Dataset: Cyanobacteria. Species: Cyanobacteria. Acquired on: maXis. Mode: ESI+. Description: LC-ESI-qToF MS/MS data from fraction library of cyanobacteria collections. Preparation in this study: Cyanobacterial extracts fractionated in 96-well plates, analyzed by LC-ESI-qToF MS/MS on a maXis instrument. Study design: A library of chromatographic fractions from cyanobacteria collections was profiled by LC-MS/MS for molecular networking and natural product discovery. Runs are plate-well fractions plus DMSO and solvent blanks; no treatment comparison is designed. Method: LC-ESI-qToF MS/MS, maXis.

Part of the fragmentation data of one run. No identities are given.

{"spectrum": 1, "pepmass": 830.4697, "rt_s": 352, "mz": [226.953, 231.127, 263.126, 265.157, 299.072, 371.161, 385.176, 569.096, 594.310, 626.459, 647.354, 731.403, 732.409, 743.462, 755.685, 764.842, 766.885, 772.256, 783.739, 817.230, 828.516, 830.467], "intensity": [13.1, 5.9, 7.1, 6.1, 5.6, 6.5, 5.7, 6.0, 6.2, 7.5, 10.9, 10.9, 7.5, 6.0, 6.6, 6.9, 5.9, 5.6, 5.9, 5.7, 25.8, 100.0]}

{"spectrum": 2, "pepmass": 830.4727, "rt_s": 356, "mz": [172.034, 209.113, 226.958, 279.210, 291.141, 293.172, 392.892, 453.218, 647.362, 693.359, 713.391, 715.401, 716.424, 731.394, 732.411, 734.413, 743.452, 750.993, 755.356, 778.983, 828.501, 830.469], "intensity": [5.9, 6.5, 5.7, 5.7, 5.9, 5.6, 6.4, 7.7, 9.3, 6.4, 8.3, 6.0, 6.5, 6.9, 8.5, 7.3, 6.9, 6.3, 6.4, 7.0, 7.2, 100.0]}

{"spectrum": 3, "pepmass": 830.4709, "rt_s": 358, "mz": [161.065, 288.919, 301.185, 471.228, 507.610, 515.210, 549.276, 565.518, 646.339, 647.363, 663.231, 669.389, 676.725, 692.353, 707.721, 714.394, 732.410, 750.769, 762.417, 776.963, 816.410, 830.462], "intensity": [6.8, 8.6, 7.9, 6.8, 6.6, 6.3, 7.3, 8.2, 11.6, 7.4, 6.0, 6.0, 9.4, 12.4, 7.3, 11.6, 6.3, 6.2, 6.3, 7.6, 7.3, 100.0]}

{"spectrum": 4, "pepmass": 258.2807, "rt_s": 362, "mz": [80.029, 107.085, 119.089, 123.072, 142.036, 147.118, 148.992, 151.161, 153.125, 168.098, 177.967, 179.966, 181.073, 183.078, 196.002, 201.145, 208.081, 243.910, 250.937, 256.262, 256.299, 258.279], "intensity": [3.5, 3.5, 3.2, 3.1, 4.0, 3.7, 3.1, 3.3, 3.1, 3.3, 3.6, 3.3, 3.2, 3.1, 3.0, 3.3, 4.4, 4.0, 4.4, 9.7, 69.1, 100.0]}

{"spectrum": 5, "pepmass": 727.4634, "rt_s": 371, "mz": [137.099, 160.119, 171.116, 250.156, 272.927, 301.143, 320.905, 372.154, 386.113, 419.220, 447.256, 460.183, 597.311, 613.349, 614.808, 617.510, 634.923, 637.638, 638.091, 641.342, 687.210, 727.461], "intensity": [3.3, 4.5, 4.0, 3.2, 3.6, 3.4, 4.1, 3.2, 3.7, 3.4, 3.2, 3.6, 3.5, 3.4, 3.1, 3.7, 3.8, 3.7, 4.2, 3.1, 4.0, 100.0]}

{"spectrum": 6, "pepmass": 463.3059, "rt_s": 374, "mz": [132.988, 135.103, 143.062, 146.980, 164.153, 171.067, 178.124, 195.178, 255.077, 285.260, 291.151, 337.162, 380.286, 382.139, 395.357, 397.175, 403.225, 417.012, 458.162, 461.233, 461.263, 463.304], "intensity": [5.4, 7.0, 5.2, 4.6, 4.6, 4.9, 5.0, 6.1, 4.8, 4.7, 5.3, 7.4, 4.8, 4.5, 5.1, 4.8, 5.5, 4.7, 5.0, 5.7, 4.8, 100.0]}

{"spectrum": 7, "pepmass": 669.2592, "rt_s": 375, "mz": [226.947, 490.184, 495.250, 504.218, 505.227, 518.186, 523.230, 535.223, 537.238, 539.229, 540.245, 553.245, 554.249, 554.958, 555.258, 567.222, 568.227, 582.246, 583.253, 584.252, 667.395, 669.254], "intensity": [3.2, 2.4, 2.6, 2.6, 2.8, 3.2, 3.4, 2.3, 2.3, 4.4, 4.4, 11.6, 9.9, 3.6, 2.3, 8.5, 6.1, 15.9, 8.7, 5.7, 2.6, 100.0]}

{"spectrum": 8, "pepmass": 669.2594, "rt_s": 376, "mz": [511.231, 518.198, 519.201, 523.229, 533.217, 535.196, 537.247, 538.230, 539.229, 540.237, 553.244, 554.246, 555.252, 565.242, 567.222, 568.224, 569.234, 582.246, 583.249, 584.254, 610.244, 669.255], "intensity": [1.8, 1.8, 2.0, 1.7, 2.5, 1.9, 2.1, 2.1, 3.4, 1.8, 11.8, 6.6, 4.0, 5.3, 13.9, 6.4, 3.0, 27.6, 10.4, 2.2, 1.8, 100.0]}

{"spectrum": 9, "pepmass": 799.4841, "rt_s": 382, "mz": [109.100, 175.950, 202.989, 226.950, 263.116, 288.919, 364.901, 396.839, 398.322, 399.257, 406.285, 445.164, 501.197, 520.295, 561.791, 654.788, 715.696, 770.190, 773.817, 779.962, 796.751, 799.483], "intensity": [5.7, 5.1, 7.1, 4.9, 6.0, 5.2, 5.7, 5.4, 5.2, 10.2, 5.8, 7.1, 6.1, 5.6, 5.7, 5.4, 5.4, 5.2, 7.3, 6.0, 5.1, 100.0]}

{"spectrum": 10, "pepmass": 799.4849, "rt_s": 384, "mz": [125.080, 145.188, 148.000, 213.073, 226.956, 301.137, 328.236, 353.182, 367.959, 381.230, 445.054, 458.478, 496.996, 563.292, 653.744, 660.022, 664.759, 717.416, 728.483, 795.515, 797.318, 799.480], "intensity": [7.6, 8.9, 5.3, 5.1, 7.9, 5.6, 6.4, 5.3, 6.6, 5.1, 5.4, 5.7, 5.1, 6.4, 7.2, 6.0, 7.0, 7.0, 5.9, 7.5, 7.8, 100.0]}

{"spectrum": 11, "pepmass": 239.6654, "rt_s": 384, "mz": [107.966, 115.078, 152.073, 154.037, 155.079, 155.118, 157.092, 165.103, 174.100, 179.958, 196.102, 204.118, 214.119, 215.047, 218.081, 218.136, 219.128, 225.146, 226.147, 227.082, 227.131, 231.096], "intensity": [39.1, 40.0, 39.1, 51.3, 40.9, 39.1, 60.9, 41.7, 53.0, 40.0, 46.1, 61.7, 45.2, 45.2, 51.3, 51.3, 52.2, 100.0, 43.5, 39.1, 47.0, 40.0]}

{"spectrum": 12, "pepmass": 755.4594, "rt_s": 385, "mz": [175.120, 192.936, 233.191, 285.143, 350.897, 414.860, 419.185, 420.864, 424.193, 538.138, 547.870, 584.831, 636.248, 646.397, 649.685, 664.713, 678.782, 683.435, 723.206, 751.462, 753.383, 755.453], "intensity": [6.2, 5.3, 5.8, 5.9, 7.4, 5.5, 5.0, 6.7, 7.0, 6.7, 5.2, 5.9, 5.5, 5.2, 5.2, 5.5, 6.8, 5.5, 5.0, 5.5, 5.2, 100.0]}

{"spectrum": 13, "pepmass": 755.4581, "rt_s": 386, "mz": [153.046, 155.108, 210.072, 271.002, 279.226, 361.185, 381.145, 417.210, 443.922, 457.175, 495.764, 583.215, 632.125, 639.742, 675.297, 684.424, 686.054, 693.669, 726.328, 730.802, 752.495, 755.454], "intensity": [4.0, 3.3, 3.4, 3.2, 3.3, 3.2, 3.8, 3.4, 3.2, 3.2, 3.8, 4.8, 3.8, 4.2, 3.9, 3.6, 4.6, 3.5, 3.5, 4.0, 3.5, 100.0]}

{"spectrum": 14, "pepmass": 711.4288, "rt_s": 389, "mz": [235.094, 272.974, 277.026, 304.992, 309.919, 323.155, 413.334, 421.109, 454.197, 472.529, 542.949, 547.349, 571.387, 600.355, 605.025, 614.795, 628.138, 647.263, 664.395, 685.788, 708.477, 711.428], "intensity": [4.7, 5.1, 5.7, 4.8, 5.9, 4.7, 4.7, 5.2, 5.3, 5.3, 4.6, 5.8, 5.8, 5.6, 5.4, 5.0, 4.5, 4.3, 5.8, 5.2, 4.8, 100.0]}

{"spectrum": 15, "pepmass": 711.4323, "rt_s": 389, "mz": [134.089, 140.070, 148.109, 214.126, 226.950, 232.905, 272.169, 288.921, 307.129, 318.212, 354.818, 387.103, 429.851, 437.875, 473.035, 492.658, 515.151, 592.671, 635.234, 647.839, 682.919, 711.427], "intensity": [3.3, 2.4, 2.4, 2.8, 4.0, 2.4, 2.5, 2.4, 2.7, 3.2, 2.8, 2.8, 2.5, 2.7, 2.5, 2.5, 2.3, 2.9, 2.4, 2.5, 2.5, 100.0]}

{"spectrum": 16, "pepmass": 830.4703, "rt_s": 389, "mz": [158.966, 191.069, 306.920, 331.123, 409.878, 444.110, 453.209, 686.397, 687.816, 705.371, 705.917, 707.435, 708.355, 708.442, 713.381, 717.367, 733.429, 765.504, 826.502, 827.493, 828.500, 830.466], "intensity": [7.0, 7.2, 7.6, 8.1, 7.6, 7.0, 8.1, 7.3, 8.1, 12.6, 7.8, 7.0, 7.9, 7.6, 11.0, 10.3, 8.6, 7.3, 11.8, 30.3, 8.9, 100.0]}

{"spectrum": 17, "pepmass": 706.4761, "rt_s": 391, "mz": [128.966, 149.094, 165.095, 226.956, 233.191, 309.148, 377.212, 379.266, 385.168, 417.291, 451.255, 462.894, 521.153, 557.197, 564.605, 584.739, 593.219, 652.680, 656.218, 660.783, 666.247, 706.468], "intensity": [17.1, 19.6, 19.6, 19.2, 22.9, 20.8, 20.4, 19.2, 18.3, 19.2, 22.9, 17.9, 19.2, 17.5, 18.8, 24.2, 18.8, 22.5, 19.2, 17.9, 18.8, 100.0]}

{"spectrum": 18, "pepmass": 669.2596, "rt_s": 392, "mz": [216.928, 241.112, 282.100, 286.256, 364.315, 395.915, 431.243, 433.199, 492.494, 535.208, 553.237, 553.853, 554.236, 556.248, 561.361, 567.227, 582.253, 589.290, 611.651, 642.674, 667.402, 669.253], "intensity": [7.9, 7.1, 7.4, 7.3, 6.6, 7.6, 7.0, 7.1, 9.5, 10.8, 10.8, 7.0, 11.1, 8.9, 7.3, 17.7, 15.0, 9.3, 8.1, 7.0, 100.0, 38.8]}

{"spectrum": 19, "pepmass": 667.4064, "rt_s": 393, "mz": [155.965, 158.969, 209.994, 241.115, 257.099, 270.316, 317.166, 323.864, 384.294, 386.435, 391.737, 468.175, 481.224, 495.222, 528.863, 535.206, 544.002, 567.222, 646.423, 664.479, 665.472, 667.402], "intensity": [1.6, 1.7, 1.6, 1.9, 2.1, 3.4, 1.7, 1.7, 1.7, 2.1, 1.7, 1.9, 1.7, 2.6, 1.9, 1.6, 1.7, 2.3, 1.7, 2.3, 1.9, 100.0]}

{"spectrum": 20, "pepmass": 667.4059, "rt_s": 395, "mz": [158.961, 169.046, 218.049, 226.951, 255.147, 257.099, 270.319, 271.307, 274.100, 279.988, 390.199, 397.207, 430.781, 512.229, 553.161, 553.242, 554.253, 572.210, 582.251, 663.443, 665.155, 667.404], "intensity": [1.8, 2.2, 2.5, 2.1, 2.1, 1.9, 2.6, 2.2, 2.2, 2.2, 2.3, 1.8, 1.9, 4.0, 2.4, 3.4, 3.5, 2.4, 2.6, 3.6, 3.3, 100.0]}

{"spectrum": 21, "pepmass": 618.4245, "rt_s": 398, "mz": [185.044, 198.092, 221.098, 226.953, 287.139, 288.929, 302.177, 303.112, 331.953, 371.084, 388.268, 393.429, 423.407, 441.425, 482.692, 514.420, 547.684, 551.365, 558.019, 574.392, 616.424, 618.421], "intensity": [46.4, 37.1, 53.6, 39.2, 44.3, 37.1, 39.2, 40.2, 38.1, 40.2, 37.1, 41.2, 37.1, 55.7, 52.6, 51.6, 50.5, 44.3, 49.5, 53.6, 37.1, 100.0]}

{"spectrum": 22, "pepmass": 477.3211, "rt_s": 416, "mz": [155.089, 225.086, 265.144, 336.106, 352.143, 365.292, 377.191, 377.239, 395.155, 402.651, 407.420, 415.168, 416.873, 432.885, 436.415, 450.722, 455.717, 469.196, 474.361, 475.328, 475.369, 477.319], "intensity": [7.6, 7.1, 7.4, 8.1, 8.1, 7.4, 7.1, 7.4, 7.6, 9.1, 9.3, 7.6, 7.6, 8.4, 8.1, 8.1, 7.8, 7.6, 14.1, 11.0, 8.6, 100.0]}

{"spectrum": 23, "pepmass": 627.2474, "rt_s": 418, "mz": [220.935, 356.905, 392.180, 422.218, 453.192, 494.198, 495.225, 496.252, 504.221, 505.221, 506.229, 511.221, 523.229, 539.220, 540.234, 541.248, 550.210, 567.219, 568.224, 625.255, 625.433, 627.244], "intensity": [5.9, 5.7, 5.7, 5.7, 8.0, 7.3, 5.0, 6.8, 5.1, 9.6, 6.7, 8.9, 8.7, 6.0, 13.5, 12.0, 6.1, 7.7, 5.7, 9.6, 6.9, 100.0]}

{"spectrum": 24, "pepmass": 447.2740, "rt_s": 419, "mz": [146.149, 210.069, 220.935, 226.958, 263.135, 282.912, 309.117, 315.142, 317.893, 336.149, 345.236, 349.175, 352.322, 377.324, 385.098, 393.286, 419.184, 422.883, 425.231, 425.280, 445.307, 447.270], "intensity": [2.4, 2.8, 2.7, 2.2, 2.4, 2.1, 2.2, 2.5, 2.2, 3.8, 2.3, 4.3, 2.8, 2.2, 2.2, 2.6, 2.3, 2.2, 2.2, 2.4, 2.2, 100.0]}

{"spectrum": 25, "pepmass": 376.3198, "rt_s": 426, "mz": [120.044, 139.919, 156.948, 158.966, 165.111, 187.930, 207.095, 213.890, 217.112, 252.120, 303.115, 308.131, 318.870, 323.198, 330.895, 341.177, 350.275, 353.171, 354.286, 355.865, 374.173, 376.319], "intensity": [7.1, 7.3, 6.3, 6.1, 7.5, 7.8, 7.6, 6.3, 12.7, 8.0, 7.1, 6.3, 7.6, 6.6, 7.5, 7.3, 6.4, 6.4, 7.5, 9.5, 10.8, 100.0]}

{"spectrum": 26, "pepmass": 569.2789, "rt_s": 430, "mz": [153.127, 214.088, 260.036, 379.185, 395.226, 423.222, 424.223, 461.174, 465.222, 468.247, 469.253, 479.240, 481.222, 482.225, 494.269, 495.263, 496.244, 533.200, 541.280, 543.292, 567.295, 569.275], "intensity": [3.5, 4.0, 3.4, 3.6, 4.3, 6.7, 6.1, 3.5, 6.4, 3.8, 5.7, 4.3, 5.1, 6.6, 5.7, 6.1, 11.5, 3.4, 5.2, 4.9, 37.6, 100.0]}

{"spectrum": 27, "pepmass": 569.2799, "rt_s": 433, "mz": [381.212, 395.186, 395.225, 409.200, 423.217, 438.238, 453.227, 454.229, 478.229, 479.236, 481.224, 482.225, 494.262, 496.246, 497.243, 509.244, 510.253, 541.279, 542.284, 543.286, 567.296, 569.276], "intensity": [1.2, 1.7, 2.2, 1.4, 6.5, 1.5, 1.3, 1.7, 1.3, 1.3, 3.8, 1.4, 1.5, 7.4, 2.5, 2.8, 1.3, 5.2, 2.7, 1.2, 4.9, 100.0]}

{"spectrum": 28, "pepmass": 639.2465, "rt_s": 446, "mz": [249.923, 361.121, 437.158, 465.226, 493.220, 494.225, 503.207, 503.900, 506.201, 508.240, 537.209, 538.226, 551.210, 552.234, 553.239, 555.239, 565.206, 566.213, 567.262, 586.034, 611.789, 639.244], "intensity": [7.3, 6.3, 5.5, 7.2, 15.3, 11.0, 12.9, 5.9, 7.4, 7.8, 7.2, 5.6, 6.9, 59.0, 16.1, 7.7, 6.6, 7.8, 7.5, 5.9, 5.5, 100.0]}

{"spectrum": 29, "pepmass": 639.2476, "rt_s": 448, "mz": [309.250, 477.230, 491.215, 493.221, 494.224, 502.197, 503.210, 505.178, 507.237, 508.244, 520.215, 524.215, 537.205, 552.236, 553.235, 554.256, 555.238, 565.209, 567.259, 579.226, 611.237, 639.245], "intensity": [5.3, 6.5, 6.5, 17.9, 12.4, 11.1, 18.9, 5.7, 27.1, 5.4, 7.6, 6.3, 10.1, 78.2, 25.4, 9.9, 5.3, 17.0, 5.9, 8.2, 5.9, 100.0]}

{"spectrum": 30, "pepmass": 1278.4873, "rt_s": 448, "mz": [303.181, 353.313, 396.826, 409.145, 486.472, 513.107, 552.226, 553.233, 599.064, 611.242, 639.170, 639.244, 639.332, 640.246, 640.320, 641.253, 642.244, 643.249, 799.820, 1184.757, 1195.390, 1208.469], "intensity": [2.8, 2.8, 3.0, 3.2, 3.0, 3.5, 3.8, 7.5, 2.9, 6.1, 2.8, 100.0, 3.9, 53.8, 2.7, 17.2, 5.1, 2.9, 3.0, 3.0, 2.8, 3.0]}

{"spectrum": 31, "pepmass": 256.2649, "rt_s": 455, "mz": [93.071, 111.934, 122.063, 125.096, 158.149, 158.923, 164.153, 165.165, 167.080, 186.189, 188.979, 197.025, 214.010, 214.916, 215.036, 224.197, 237.045, 237.186, 238.251, 238.945, 254.106, 256.264], "intensity": [3.9, 3.2, 3.3, 2.8, 3.4, 3.2, 3.2, 3.7, 3.0, 2.9, 2.9, 3.7, 3.4, 3.4, 3.2, 3.0, 2.9, 4.2, 3.2, 3.2, 3.0, 100.0]}

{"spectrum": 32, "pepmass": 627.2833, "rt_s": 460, "mz": [107.015, 207.109, 226.954, 288.921, 299.295, 373.192, 376.833, 423.251, 424.892, 467.246, 481.230, 495.248, 521.585, 538.775, 540.269, 554.248, 556.263, 556.849, 622.347, 625.315, 625.395, 627.277], "intensity": [8.7, 11.6, 14.3, 8.3, 9.7, 9.2, 9.2, 9.4, 17.7, 13.7, 12.3, 11.2, 8.8, 8.7, 16.4, 10.8, 10.7, 9.6, 9.2, 10.7, 11.9, 100.0]}

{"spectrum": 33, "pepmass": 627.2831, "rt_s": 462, "mz": [99.080, 140.959, 226.953, 278.143, 288.918, 326.278, 395.221, 423.260, 424.897, 426.105, 467.250, 492.883, 495.236, 509.239, 526.810, 539.230, 540.279, 553.267, 588.952, 593.273, 625.301, 627.279], "intensity": [5.2, 5.5, 11.4, 5.6, 5.5, 5.1, 6.8, 5.2, 8.0, 5.2, 6.2, 7.1, 5.4, 5.7, 5.6, 6.5, 7.2, 7.5, 5.5, 7.3, 21.1, 100.0]}

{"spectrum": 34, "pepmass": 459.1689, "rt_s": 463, "mz": [192.094, 230.990, 256.914, 263.164, 271.936, 297.100, 305.903, 345.155, 410.494, 414.163, 420.370, 426.183, 445.457, 457.306, 457.360, 459.165], "intensity": [4.4, 5.0, 5.2, 4.5, 5.3, 6.4, 4.0, 5.0, 5.6, 5.5, 4.6, 7.1, 4.7, 4.8, 3.7, 100.0]}

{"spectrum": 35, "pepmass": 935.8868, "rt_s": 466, "mz": [105.072, 157.087, 226.950, 235.103, 289.175, 327.670, 367.140, 424.898, 453.175, 471.193, 564.264, 574.201, 583.272, 641.201, 684.241, 797.356, 849.839, 870.723, 932.364, 932.878, 933.907, 935.877], "intensity": [13.1, 18.0, 35.4, 14.9, 15.4, 18.0, 18.3, 14.3, 29.4, 12.9, 13.1, 13.4, 13.1, 14.9, 17.4, 16.0, 15.1, 12.9, 26.6, 19.7, 17.7, 100.0]}

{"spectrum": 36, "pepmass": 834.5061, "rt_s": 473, "mz": [133.979, 158.963, 197.140, 220.931, 222.134, 226.953, 256.962, 272.836, 278.203, 320.135, 403.877, 452.214, 498.936, 623.200, 634.893, 650.381, 697.021, 717.419, 725.506, 764.824, 832.492, 834.498], "intensity": [6.8, 12.1, 7.5, 12.1, 8.0, 13.1, 7.0, 8.0, 7.5, 10.1, 8.7, 12.6, 7.8, 8.0, 9.6, 15.4, 9.0, 11.4, 7.2, 7.0, 11.1, 100.0]}

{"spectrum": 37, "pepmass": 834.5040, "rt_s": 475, "mz": [135.057, 140.077, 159.971, 220.937, 235.137, 239.105, 288.915, 353.150, 371.174, 460.824, 610.111, 650.372, 651.333, 651.415, 679.751, 684.725, 708.357, 718.422, 735.423, 736.442, 769.492, 834.498], "intensity": [6.5, 6.1, 6.2, 5.7, 5.8, 7.4, 8.3, 5.4, 5.9, 8.5, 5.6, 7.9, 6.2, 7.2, 5.9, 5.7, 7.1, 9.6, 7.1, 11.5, 6.1, 100.0]}

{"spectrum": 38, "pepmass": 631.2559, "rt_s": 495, "mz": [158.961, 169.131, 179.108, 343.132, 380.279, 451.348, 461.260, 491.215, 498.483, 528.244, 537.225, 538.227, 548.219, 549.264, 552.725, 555.230, 584.234, 613.242, 613.484, 627.545, 629.745, 631.254], "intensity": [8.7, 10.5, 8.7, 8.2, 9.4, 9.2, 8.9, 8.0, 8.2, 8.5, 14.3, 21.0, 11.4, 8.3, 8.2, 18.8, 8.2, 15.6, 9.8, 8.7, 11.8, 100.0]}

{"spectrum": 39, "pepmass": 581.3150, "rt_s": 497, "mz": [207.143, 226.954, 251.928, 303.146, 325.007, 333.147, 347.191, 420.240, 421.238, 422.237, 476.255, 479.245, 480.249, 493.262, 508.280, 508.529, 509.288, 509.867, 510.283, 552.274, 578.399, 581.312], "intensity": [1.9, 3.2, 1.9, 1.9, 2.1, 1.9, 2.3, 2.1, 8.1, 4.4, 3.9, 2.4, 3.4, 3.9, 10.9, 1.9, 8.2, 1.9, 2.4, 3.3, 2.0, 100.0]}

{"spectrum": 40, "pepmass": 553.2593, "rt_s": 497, "mz": [172.131, 222.977, 233.155, 262.923, 276.195, 280.888, 288.928, 300.157, 327.188, 328.712, 345.214, 352.696, 371.153, 419.191, 421.231, 423.800, 447.821, 486.863, 511.810, 551.370, 551.495, 553.258], "intensity": [7.6, 8.4, 8.6, 6.2, 9.0, 7.7, 6.6, 9.0, 7.7, 7.2, 7.9, 6.7, 6.6, 7.7, 8.1, 6.6, 7.1, 7.4, 7.2, 11.5, 6.7, 100.0]}

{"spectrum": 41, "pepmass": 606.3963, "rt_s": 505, "mz": [165.126, 210.005, 226.956, 263.129, 324.171, 385.113, 395.127, 531.237, 532.244, 542.235, 550.256, 559.180, 559.227, 560.227, 577.252, 591.254, 592.260, 603.414, 603.738, 603.919, 604.411, 606.394], "intensity": [13.3, 13.3, 13.3, 12.8, 12.5, 16.7, 11.9, 23.6, 12.8, 12.8, 12.2, 14.7, 36.7, 17.2, 18.6, 100.0, 39.7, 15.6, 15.0, 22.5, 21.7, 40.0]}

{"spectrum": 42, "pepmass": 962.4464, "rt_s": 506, "mz": [194.054, 207.097, 226.950, 242.922, 404.057, 421.154, 434.028, 446.697, 673.291, 674.292, 748.318, 839.288, 861.399, 862.353, 864.072, 898.497, 900.437, 930.416, 931.424, 945.419, 959.975, 962.438], "intensity": [3.2, 3.2, 5.1, 2.7, 3.2, 2.9, 3.8, 2.8, 5.0, 3.4, 4.4, 2.8, 3.0, 6.8, 3.4, 2.8, 3.4, 3.2, 3.1, 3.6, 4.7, 100.0]}

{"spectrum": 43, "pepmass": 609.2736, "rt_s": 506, "mz": [405.166, 459.258, 460.227, 475.200, 477.216, 485.237, 487.213, 488.176, 501.233, 513.236, 515.240, 516.244, 531.236, 544.211, 550.257, 551.263, 559.232, 560.228, 560.843, 561.239, 591.260, 609.269], "intensity": [7.1, 7.4, 10.5, 8.7, 7.8, 23.6, 6.7, 7.0, 8.5, 7.4, 9.6, 8.7, 18.9, 7.3, 10.5, 10.1, 29.8, 9.8, 7.3, 8.3, 11.6, 100.0]}

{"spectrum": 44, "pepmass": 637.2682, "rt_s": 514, "mz": [385.165, 430.904, 447.253, 471.311, 491.243, 492.237, 497.014, 501.222, 503.229, 505.266, 517.223, 519.266, 533.250, 535.228, 536.230, 550.251, 551.260, 563.224, 566.281, 577.244, 635.426, 637.262], "intensity": [7.5, 9.4, 7.8, 9.4, 60.3, 9.8, 8.9, 14.2, 7.8, 8.9, 8.2, 8.1, 8.1, 12.2, 14.5, 43.9, 30.6, 8.6, 14.5, 9.1, 7.5, 100.0]}

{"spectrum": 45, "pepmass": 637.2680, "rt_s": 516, "mz": [448.249, 487.207, 491.243, 492.245, 501.225, 502.237, 505.257, 506.263, 519.235, 535.233, 536.234, 546.223, 549.248, 550.257, 550.347, 551.259, 552.265, 563.227, 564.230, 565.223, 565.278, 637.266], "intensity": [1.1, 1.1, 13.9, 6.2, 7.2, 1.4, 2.6, 1.2, 2.1, 5.8, 1.9, 2.0, 1.1, 42.4, 1.1, 20.2, 3.5, 4.0, 2.9, 1.3, 1.5, 100.0]}

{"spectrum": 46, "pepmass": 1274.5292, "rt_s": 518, "mz": [226.951, 243.135, 262.917, 491.238, 536.207, 550.249, 551.264, 589.326, 637.266, 638.267, 639.215, 639.265, 640.264, 699.216, 904.948, 926.723, 944.006, 1023.929, 1144.567, 1179.534, 1200.180, 1230.557], "intensity": [3.0, 2.9, 4.1, 3.2, 3.0, 3.2, 3.2, 3.0, 100.0, 48.9, 4.0, 15.8, 6.1, 4.3, 3.1, 3.0, 3.0, 3.0, 3.1, 2.9, 3.7, 3.0]}

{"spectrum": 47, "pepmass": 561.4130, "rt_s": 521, "mz": [198.970, 217.032, 268.168, 270.012, 295.201, 302.262, 333.203, 352.206, 415.191, 492.146, 492.264, 503.367, 514.830, 520.566, 533.250, 542.415, 543.407, 555.900, 559.137, 559.390, 559.867, 561.414], "intensity": [2.2, 1.9, 1.7, 1.9, 1.8, 2.6, 8.8, 2.0, 2.0, 2.1, 1.7, 2.0, 2.1, 1.7, 1.8, 2.1, 1.8, 2.2, 8.5, 5.0, 1.9, 100.0]}

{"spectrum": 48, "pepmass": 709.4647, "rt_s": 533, "mz": [158.966, 226.950, 233.093, 283.229, 288.922, 289.255, 306.239, 397.337, 398.047, 406.797, 416.230, 428.321, 466.127, 487.855, 518.806, 610.273, 675.565, 704.327, 706.481, 707.453, 707.541, 709.462], "intensity": [6.9, 17.4, 7.1, 7.4, 6.3, 6.0, 6.3, 8.0, 6.3, 7.5, 6.6, 6.8, 6.8, 6.2, 6.2, 7.7, 6.5, 7.4, 6.9, 10.8, 9.2, 100.0]}

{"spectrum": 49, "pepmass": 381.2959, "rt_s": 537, "mz": [109.103, 175.145, 180.975, 193.153, 225.114, 239.168, 281.133, 295.202, 298.984, 308.294, 313.201, 314.851, 321.242, 326.197, 326.798, 334.192, 342.659, 364.242, 367.385, 378.777, 379.242, 381.297], "intensity": [7.5, 8.4, 6.4, 7.7, 6.6, 6.8, 8.7, 5.4, 7.3, 9.9, 6.1, 6.3, 7.8, 8.0, 7.5, 9.4, 9.9, 7.0, 6.4, 6.8, 6.1, 100.0]}

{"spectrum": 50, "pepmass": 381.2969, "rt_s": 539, "mz": [75.020, 107.998, 109.100, 123.042, 145.944, 178.987, 226.946, 239.236, 255.209, 291.714, 295.205, 300.186, 313.205, 320.740, 337.196, 354.218, 359.212, 362.702, 378.777, 379.181, 379.293, 381.298], "intensity": [3.6, 2.8, 9.6, 3.1, 2.5, 3.2, 3.2, 3.0, 2.7, 4.5, 2.4, 3.2, 3.8, 3.0, 2.8, 2.5, 2.7, 3.7, 3.1, 2.9, 2.6, 100.0]}

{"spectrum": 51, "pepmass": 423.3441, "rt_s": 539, "mz": [175.145, 196.098, 226.962, 276.158, 287.117, 288.932, 297.177, 311.267, 317.250, 321.164, 357.144, 383.167, 389.231, 420.353, 421.224, 423.344], "intensity": [6.2, 8.3, 8.6, 5.7, 7.9, 5.4, 6.4, 7.2, 6.4, 6.8, 7.2, 8.3, 7.2, 5.9, 6.0, 100.0]}

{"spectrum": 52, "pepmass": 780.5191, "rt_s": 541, "mz": [158.965, 226.955, 264.139, 281.100, 301.934, 356.258, 381.299, 425.222, 430.907, 509.287, 555.277, 575.857, 582.273, 594.261, 606.528, 615.470, 623.171, 644.117, 682.296, 721.456, 747.458, 780.521], "intensity": [9.5, 19.1, 8.6, 9.1, 8.1, 11.3, 8.3, 8.9, 10.5, 9.5, 9.9, 8.9, 12.9, 9.3, 8.6, 9.1, 8.1, 8.1, 8.6, 8.3, 9.9, 100.0]}

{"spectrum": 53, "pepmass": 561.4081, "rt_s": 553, "mz": [139.084, 147.948, 153.016, 155.068, 220.935, 221.118, 259.206, 268.312, 277.152, 296.349, 333.202, 334.206, 356.905, 362.918, 415.055, 423.346, 424.899, 425.129, 513.113, 531.388, 559.391, 561.409], "intensity": [5.6, 5.7, 5.9, 5.0, 5.9, 4.2, 5.2, 4.1, 4.6, 6.4, 4.8, 4.3, 5.1, 6.1, 5.1, 4.2, 4.7, 4.9, 4.2, 4.2, 22.8, 100.0]}

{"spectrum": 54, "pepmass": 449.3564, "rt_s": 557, "mz": [128.950, 189.178, 226.952, 242.920, 246.862, 249.140, 259.017, 264.134, 264.157, 310.908, 318.053, 356.820, 358.709, 369.117, 381.306, 412.276, 427.739, 431.844, 442.189, 446.177, 447.329, 449.360], "intensity": [4.9, 7.1, 9.0, 4.8, 5.2, 4.6, 4.8, 4.9, 7.2, 6.5, 5.1, 4.4, 7.7, 6.6, 14.1, 5.5, 5.7, 6.3, 5.6, 4.7, 4.7, 100.0]}

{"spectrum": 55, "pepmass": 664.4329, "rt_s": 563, "mz": [306.892, 311.297, 342.904, 357.195, 369.262, 389.846, 428.834, 443.717, 468.314, 525.871, 551.301, 579.216, 597.426, 618.810, 649.358, 661.144, 661.434, 661.489, 661.963, 662.377, 662.448, 664.431], "intensity": [8.8, 9.4, 8.0, 8.6, 8.0, 8.8, 9.8, 9.2, 8.4, 9.0, 9.2, 9.2, 11.6, 8.4, 9.8, 8.4, 13.4, 9.4, 9.6, 11.4, 14.2, 100.0]}

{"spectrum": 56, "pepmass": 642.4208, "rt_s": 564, "mz": [177.113, 193.898, 244.946, 278.003, 283.267, 288.120, 306.251, 310.886, 377.208, 429.303, 528.328, 538.249, 555.264, 598.418, 611.426, 617.745, 621.281, 626.475, 639.284, 639.954, 640.455, 642.419], "intensity": [10.7, 10.5, 9.4, 11.4, 8.9, 9.1, 8.9, 10.0, 9.1, 9.1, 9.6, 10.7, 10.5, 14.4, 10.0, 9.4, 9.8, 10.0, 24.0, 10.3, 19.9, 100.0]}

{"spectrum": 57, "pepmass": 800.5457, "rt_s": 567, "mz": [158.962, 201.167, 213.096, 226.954, 340.292, 371.163, 399.287, 424.906, 434.883, 436.200, 459.843, 592.830, 624.515, 625.521, 626.513, 666.528, 666.938, 667.512, 734.488, 754.583, 789.563, 800.549], "intensity": [4.1, 4.1, 3.5, 3.5, 3.8, 3.7, 3.8, 3.5, 3.9, 3.6, 4.6, 3.6, 28.1, 12.2, 6.5, 5.9, 3.7, 4.4, 3.8, 4.1, 4.2, 100.0]}

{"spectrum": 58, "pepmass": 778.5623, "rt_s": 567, "mz": [135.005, 167.031, 221.229, 239.145, 264.271, 266.255, 270.275, 282.277, 300.288, 340.278, 379.217, 383.218, 504.522, 548.505, 566.512, 584.525, 585.521, 602.534, 603.539, 604.534, 760.554, 778.562], "intensity": [12.0, 12.0, 11.2, 12.0, 13.7, 17.0, 12.0, 43.2, 36.3, 18.5, 11.2, 14.1, 11.4, 14.9, 29.9, 35.7, 14.9, 100.0, 55.8, 11.6, 18.5, 56.6]}

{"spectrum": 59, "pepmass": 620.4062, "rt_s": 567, "mz": [139.074, 216.927, 221.150, 226.955, 229.019, 262.187, 281.248, 356.823, 418.887, 478.244, 491.260, 503.374, 545.262, 577.541, 585.174, 605.301, 617.009, 617.488, 618.102, 618.430, 618.478, 620.410], "intensity": [5.7, 7.9, 7.8, 7.3, 7.8, 8.1, 8.1, 6.3, 6.0, 6.9, 6.3, 5.9, 9.4, 6.9, 8.5, 8.1, 6.5, 5.9, 8.1, 6.7, 6.0, 100.0]}

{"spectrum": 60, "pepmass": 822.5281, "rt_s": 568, "mz": [141.072, 226.953, 270.173, 326.134, 381.289, 409.150, 420.261, 439.272, 457.899, 475.289, 527.821, 534.301, 551.847, 578.294, 609.853, 631.491, 685.389, 764.867, 804.523, 815.362, 819.572, 822.530], "intensity": [9.8, 19.1, 8.9, 8.9, 9.6, 10.4, 9.4, 11.2, 9.4, 9.8, 9.6, 10.0, 12.3, 12.3, 10.8, 9.1, 11.2, 11.0, 12.1, 9.6, 10.0, 100.0]}
